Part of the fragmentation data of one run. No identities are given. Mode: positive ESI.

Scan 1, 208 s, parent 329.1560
strong (>30%): 211.0759 247.0749 253.0845 265.0860 277.0863
medium (5-30%): 107.0499 121.0289 237.0903 267.0984 295.1005

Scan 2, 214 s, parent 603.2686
strong (>30%): 245.0698 263.0802 415.1637
medium (5-30%): 227.0591 264.0836 281.0905 416.1671 433.1725
weak (<5%): 246.0751 417.1724

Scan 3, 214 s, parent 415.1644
strong (>30%): 227.0588 245.0700 263.0795
medium (5-30%): 153.0212 209.0503 264.0854 281.0917 415.1630
weak (<5%): 209.0775 228.0610

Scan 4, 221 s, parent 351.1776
strong (>30%): 221.0964 225.0903 249.0927 267.1013 268.1057 295.0984 325.0760 343.0852
medium (5-30%): 249.0428 253.0830

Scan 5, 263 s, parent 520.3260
strong (>30%): 520.3224
medium (5-30%): 109.0680 137.1045 159.1157 181.0834 183.0625 223.1337 307.1497 384.2561 420.2692

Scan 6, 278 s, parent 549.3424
strong (>30%): 299.1747 300.1835 549.3426
medium (5-30%): 123.0404 301.1875 424.2588 425.2663 426.2756
weak (<5%): 193.0813 197.0779

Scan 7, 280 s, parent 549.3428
strong (>30%): 299.1744 300.1822
medium (5-30%): 123.0395 235.1437 301.1906 424.2612 425.2650 426.2742 547.3283 549.3406

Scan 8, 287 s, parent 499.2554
strong (>30%): 269.1056 287.1171 305.1277
medium (5-30%): 251.0982 267.1195 270.1086 288.1183 306.1328 323.1397 499.2541

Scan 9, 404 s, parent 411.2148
strong (>30%): 411.2155
medium (5-30%): 123.0432 123.0811 147.1172 177.0898 195.0991 209.0807 221.1190 223.0973 237.1080

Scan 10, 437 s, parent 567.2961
strong (>30%): 567.2955
medium (5-30%): 123.0413 237.1104 508.2825 523.2739 565.2438
weak (<5%): 151.0356 181.0827 325.1635 564.3632

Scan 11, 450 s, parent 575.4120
strong (>30%): 575.4122
medium (5-30%): 123.0423 137.0589 181.0831 195.0958 197.0787 237.1096 329.1585
weak (<5%): 295.1523 573.3092

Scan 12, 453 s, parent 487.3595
strong (>30%): 487.3590
medium (5-30%): 123.0415 165.0891 197.0774 209.0766 239.0903
weak (<5%): 109.0662 237.1105 255.1210 353.1574

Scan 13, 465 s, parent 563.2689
strong (>30%): 563.2647
medium (5-30%): 123.0427 197.0797 255.1185 311.1496 504.2431 561.3934
weak (<5%): 193.0834 195.0972 211.0936

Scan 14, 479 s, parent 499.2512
strong (>30%): 123.0405 181.0848 223.0931 237.1125 441.2151 497.2804
medium (5-30%): 197.0797 251.1234 255.1181 309.1637

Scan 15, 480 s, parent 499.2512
strong (>30%): 123.0428 137.0582 181.0840 223.0926 237.1048 255.1230 441.2147 497.2770
medium (5-30%): 193.0816 195.1001

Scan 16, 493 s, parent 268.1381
strong (>30%): 195.0918 202.0997 209.1049 216.0967 238.1274
medium (5-30%): 196.0973 203.1063 204.1145 217.1216 224.1124

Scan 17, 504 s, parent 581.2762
strong (>30%): 581.2767
medium (5-30%): 123.0422 179.0672 181.0832 209.0778 277.1417 293.1386 550.2599 553.2775 579.3098

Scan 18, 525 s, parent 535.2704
strong (>30%): 535.2708
medium (5-30%): 123.0416 137.0571 181.0822 197.0761 237.1116 255.1198 507.2629 533.3412
weak (<5%): 533.3808

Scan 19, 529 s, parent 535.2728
strong (>30%): 535.2715
medium (5-30%): 123.0420 123.0800 137.0563 181.0848 183.0652 197.0800 255.1199 533.2576 533.4122

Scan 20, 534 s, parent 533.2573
strong (>30%): 123.0415 137.0573 179.0691 181.0825 197.0780 211.0937 255.1206 531.4337
medium (5-30%): 237.1082 473.3929

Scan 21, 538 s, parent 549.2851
strong (>30%): 549.2865
medium (5-30%): 123.0409 137.0581 181.0834 193.0832 255.1221
weak (<5%): 476.2572 547.3707 547.4284 547.4621

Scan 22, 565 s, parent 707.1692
strong (>30%): 707.1686
medium (5-30%): 123.0410 137.0580 193.0825 197.0771 255.1200 269.1349 295.1511 329.1526 705.3713

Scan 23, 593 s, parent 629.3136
strong (>30%): 123.0418 137.0579 181.0832 195.0992 197.0785 255.1221 313.1589 325.1613 329.1573 627.5278

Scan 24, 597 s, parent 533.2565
strong (>30%): 123.0418 137.0568 195.0990 197.0780 211.0940 255.1201 530.4627
medium (5-30%): 179.0693 181.0846 531.3962

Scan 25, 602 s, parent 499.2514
strong (>30%): 123.0416 179.0680 181.0840 193.0839 195.1000 197.0784 237.1071 255.1216 295.1543 369.1897

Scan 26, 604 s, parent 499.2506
strong (>30%): 123.0420 137.0577 181.0839 195.0985 209.0788 223.0930 235.1289 237.1112 255.1199 311.1466

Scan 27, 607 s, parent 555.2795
strong (>30%): 123.0418 137.0587 181.0839 193.0840 197.0780 237.1092 251.1244 255.1197 295.1511
medium (5-30%): 309.1703

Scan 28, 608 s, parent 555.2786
strong (>30%): 123.0414 137.0575 181.0827 195.0999 197.0778 223.0949 237.1090 284.2941 295.1516 536.5032

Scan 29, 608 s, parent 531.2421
strong (>30%): 123.0416 137.0559 181.0824 197.0783 211.0930 223.0939 255.1203 267.1187 529.2601 529.4481

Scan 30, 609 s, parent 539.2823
strong (>30%): 123.0416 181.0846 195.0998 237.1084 295.1515 537.2867 539.2853
medium (5-30%): 193.0836 267.1237 293.1389

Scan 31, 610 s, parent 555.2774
strong (>30%): 123.0419 137.0573 179.1043 181.0827 193.0807 195.0993 197.0781 237.1091 255.1207 536.5038

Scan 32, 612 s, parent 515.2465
strong (>30%): 123.0418 137.0570 181.0831 197.0771 209.0785 237.1080 255.1197
medium (5-30%): 121.0630 195.1002 269.1358

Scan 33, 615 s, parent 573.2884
strong (>30%): 123.0416 137.0581 181.0833 183.0625 195.0988 197.0769 237.1113 251.1253 255.1207 329.1561

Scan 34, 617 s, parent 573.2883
strong (>30%): 123.0421 137.0572 181.0831 195.0981 197.0781 223.0936 237.1094 253.1422 255.1208 329.1569

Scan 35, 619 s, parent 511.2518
strong (>30%): 123.0419 137.0571 179.0685 181.0842 193.0840 195.0987 209.0788 223.0938 237.1106 267.1192

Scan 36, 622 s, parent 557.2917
strong (>30%): 123.0416 137.0572 179.0675 181.0823 195.0979 197.0771 223.0925 237.1095 255.1216 557.2944

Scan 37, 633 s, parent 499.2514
strong (>30%): 123.0417 181.0823 195.0990 197.0773 237.1092 255.1199
medium (5-30%): 137.0576 183.0620 193.0820 295.1507

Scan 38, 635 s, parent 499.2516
strong (>30%): 123.0418 137.0575 181.0826 193.0826 195.0992 197.0774 209.0780 223.0930 237.1085 255.1216

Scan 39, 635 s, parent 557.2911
strong (>30%): 123.0425 137.0575 181.0836 195.1001 197.0782 209.0793 223.0963 237.1104 255.1206 295.1506

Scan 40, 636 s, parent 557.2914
strong (>30%): 123.0420 137.0582 181.0843 195.1001 197.0776 209.0781 223.0930 237.1086 255.1196 295.1501

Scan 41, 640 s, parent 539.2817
strong (>30%): 123.0422 137.0572 181.0830 195.0995 209.0789 237.1094 295.1514 537.2636 537.2931 539.2838

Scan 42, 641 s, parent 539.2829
strong (>30%): 123.0413 181.0832 193.0838 195.0986 209.0778 223.0946 237.1082 251.1234 295.1509 537.2591

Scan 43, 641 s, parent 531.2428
strong (>30%): 123.0421 137.0572 181.0826 195.0978 197.0781 255.1202
medium (5-30%): 209.0788 267.1203 329.1590 529.4114

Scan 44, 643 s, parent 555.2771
strong (>30%): 123.0417 137.0566 181.0829 195.0992 197.0781 209.0792 237.1096
medium (5-30%): 221.1156 255.1212 553.2957

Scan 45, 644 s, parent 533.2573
strong (>30%): 123.0414 137.0571 181.0829 197.0786 211.0936 251.1249 255.1201
medium (5-30%): 209.0790 237.1095 531.3762

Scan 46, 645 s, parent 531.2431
strong (>30%): 123.0416 137.0578 181.0836 195.0982 197.0798 209.0787 211.0951 237.1093 255.1210 267.1206

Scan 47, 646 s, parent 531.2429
strong (>30%): 123.0412 137.0576 181.0840 193.0826 195.0986 197.0780 209.0776 223.0926 237.1105 255.1218

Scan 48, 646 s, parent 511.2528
strong (>30%): 123.0414 137.0572 179.0676 181.0839 193.0847 209.0784 223.0954 237.1087 267.1202 509.2671

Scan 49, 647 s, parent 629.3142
strong (>30%): 123.0413 137.0565 181.0832 195.0992 197.0782 223.0957 237.1114 255.1197 295.1509 329.1564

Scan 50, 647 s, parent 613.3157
strong (>30%): 123.0421 137.0568 181.0842 193.0831 197.0784 223.0921 237.1093 255.1213 313.1618 329.1551

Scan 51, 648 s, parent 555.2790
strong (>30%): 123.0416 137.0574 179.0674 181.0834 193.0825 195.0983 197.0781 209.0760 223.0956 237.1089

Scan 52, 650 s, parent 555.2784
strong (>30%): 123.0412 137.0583 181.0823 193.0839 195.0984 209.0774 237.1089 255.1218 295.1501 311.1453

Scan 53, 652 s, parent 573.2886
strong (>30%): 123.0418 137.0571 181.0835 195.0981 197.0788 209.0770 237.1096 255.1203 295.1516 329.1552

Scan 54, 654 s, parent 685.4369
strong (>30%): 685.4368
medium (5-30%): 123.0409 137.0576 181.0840 255.1220 329.1582
weak (<5%): 195.0990 197.0792 209.0779 237.1118

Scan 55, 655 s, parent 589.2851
strong (>30%): 123.0415 137.0582 181.0834 195.0993 197.0779 209.0781 223.0957 237.1097 255.1194 329.1572

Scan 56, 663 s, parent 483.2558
strong (>30%): 123.0416 181.0838 193.0833 195.0995 209.0782 223.0942 235.1309 237.1106 295.1516 483.2541

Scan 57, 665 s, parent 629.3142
strong (>30%): 123.0426 137.0569 181.0838 209.0777 211.0935 237.1087 255.1219 311.1473 323.1452 329.1570

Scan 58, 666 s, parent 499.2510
strong (>30%): 123.0418 137.0576 181.0830 195.0986 197.0783 235.1302 237.1107 251.1242 255.1207 295.1509

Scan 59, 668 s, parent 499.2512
strong (>30%): 123.0415 179.0670 181.0823 195.0983 197.0770 223.0938 237.1089 251.1265 255.1210 295.1517

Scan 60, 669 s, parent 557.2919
strong (>30%): 123.0416 137.0569 179.0677 181.0838 195.0985 197.0773 237.1103 255.1201 295.1502 557.2903

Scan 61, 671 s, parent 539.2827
strong (>30%): 282.2788
medium (5-30%): 123.0417 181.0830 209.0773 237.1097 281.2945 283.2833 293.1358 299.3067 537.2650

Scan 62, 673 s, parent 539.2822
strong (>30%): 282.2794
medium (5-30%): 123.0416 137.0583 181.0835 193.0835 237.1086 281.2971 283.2825 295.1503 299.3068

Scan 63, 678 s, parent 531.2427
strong (>30%): 123.0417 137.0565 181.0830 197.0779 209.0797 211.0941 237.1105 255.1210 267.1191 529.4232

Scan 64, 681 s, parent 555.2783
strong (>30%): 123.0418 137.0564 179.0674 181.0825 195.0998 197.0783 209.0789 237.1107 251.1253 295.1515

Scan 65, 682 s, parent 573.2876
strong (>30%): 123.0424 137.0578 181.0837 193.0841 195.0996 197.0774 209.0776 237.1098 255.1195 313.1628

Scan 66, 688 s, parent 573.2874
strong (>30%): 123.0415 137.0578 181.0839 195.0982 197.0786 237.1100 255.1195 295.1520 329.1579
medium (5-30%): 571.3097

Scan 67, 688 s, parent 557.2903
strong (>30%): 123.0418 137.0568 181.0829 193.0842 195.0981 197.0771 209.0782 237.1106 255.1207 555.3128

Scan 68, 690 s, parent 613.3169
strong (>30%): 123.0415 137.0571 181.0827 195.0986 197.0777 209.0770 255.1185 295.1517 313.1613 329.1571

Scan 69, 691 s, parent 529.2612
strong (>30%): 123.0417 137.0566 181.0828 193.0831 197.0793 209.0805 223.0952 237.1102 255.1217 267.1216

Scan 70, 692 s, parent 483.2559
strong (>30%): 123.0426 137.0575 181.0835 195.1001 209.0781 223.0951 235.1294 237.1086 481.2720 483.2567

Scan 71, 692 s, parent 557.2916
strong (>30%): 123.0417 137.0575 181.0829 195.0979 197.0772 237.1105 255.1223 295.1512 311.1470 555.2784

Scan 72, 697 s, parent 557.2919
strong (>30%): 123.0417 137.0574 181.0838 195.0985 197.0781 209.0788 235.1306 237.1086 255.1197 295.1509

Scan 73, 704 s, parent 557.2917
strong (>30%): 123.0414 137.0566 179.0696 181.0840 195.0987 197.0775 237.1105 255.1199 295.1514 557.2891

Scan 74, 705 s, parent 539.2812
strong (>30%): 123.0411 181.0830 193.0844 195.0996 209.0796 223.0943 237.1093 255.1205 295.1504 539.2818

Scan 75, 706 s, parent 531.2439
strong (>30%): 123.0426 137.0580 165.0522 181.0827 195.0988 197.0789 255.1188
medium (5-30%): 179.0676 209.0797 529.4287

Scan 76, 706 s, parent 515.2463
strong (>30%): 123.0416 137.0582 181.0836 195.0979 197.0781 209.0785 237.1105 255.1188
medium (5-30%): 183.0624 267.1205

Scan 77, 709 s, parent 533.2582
strong (>30%): 123.0417 137.0572 181.0832 197.0786 209.0793 211.0941 255.1208 531.3954
medium (5-30%): 165.0529 269.1348

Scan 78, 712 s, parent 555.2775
strong (>30%): 123.0416 137.0560 181.0832 197.0789 209.0766 223.0931 237.1092 251.1249 295.1508 553.2849

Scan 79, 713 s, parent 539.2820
strong (>30%): 123.0422 137.0573 181.0834 193.0826 195.0995 209.0774 223.0948 237.1115 293.1341 295.1499

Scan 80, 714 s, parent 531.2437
strong (>30%): 123.0421 137.0569 181.0821 193.0837 197.0777 209.0782 211.0932 237.1089 255.1191 267.1208

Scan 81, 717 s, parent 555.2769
strong (>30%): 123.0423 137.0585 179.0684 181.0831 195.0991 209.0788 223.0943 237.1107 251.1250 295.1505

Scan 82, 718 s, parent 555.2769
strong (>30%): 123.0415 137.0570 181.0836 195.1003 197.0797 209.0781 223.0925 237.1094 251.1262 311.1420

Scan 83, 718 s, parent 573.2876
strong (>30%): 123.0412 137.0575 181.0837 195.0989 197.0788 209.0773 237.1098 255.1206 329.1561 571.3074

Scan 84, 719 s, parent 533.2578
strong (>30%): 123.0409 137.0571 179.0682 181.0848 195.0995 197.0777 211.0938 223.0965 237.1092 255.1203

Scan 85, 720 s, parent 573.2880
strong (>30%): 121.0639 123.0423 137.0578 181.0837 195.0982 197.0788 237.1100 255.1204 311.1471 329.1572

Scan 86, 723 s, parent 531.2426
strong (>30%): 123.0418 137.0569 181.0824 195.0977 197.0786 255.1188
medium (5-30%): 179.0690 209.0777 237.1105 529.2650

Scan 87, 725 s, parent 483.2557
strong (>30%): 123.0414 181.0835 195.0982 209.0786 235.1310 237.1089 251.1255 295.1526 481.2598 483.2596

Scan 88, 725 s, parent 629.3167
strong (>30%): 123.0414 137.0573 181.0832 195.0990 209.0782 237.1085 255.1205 295.1507 311.1472 329.1562

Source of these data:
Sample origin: Ceratotherium simum simum
Instrument: maXis
Study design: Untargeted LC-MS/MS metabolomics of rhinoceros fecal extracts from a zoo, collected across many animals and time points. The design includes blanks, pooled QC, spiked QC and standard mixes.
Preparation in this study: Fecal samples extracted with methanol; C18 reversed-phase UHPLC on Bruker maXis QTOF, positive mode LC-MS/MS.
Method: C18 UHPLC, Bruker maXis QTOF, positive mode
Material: feces
Extract: methanol
Dataset: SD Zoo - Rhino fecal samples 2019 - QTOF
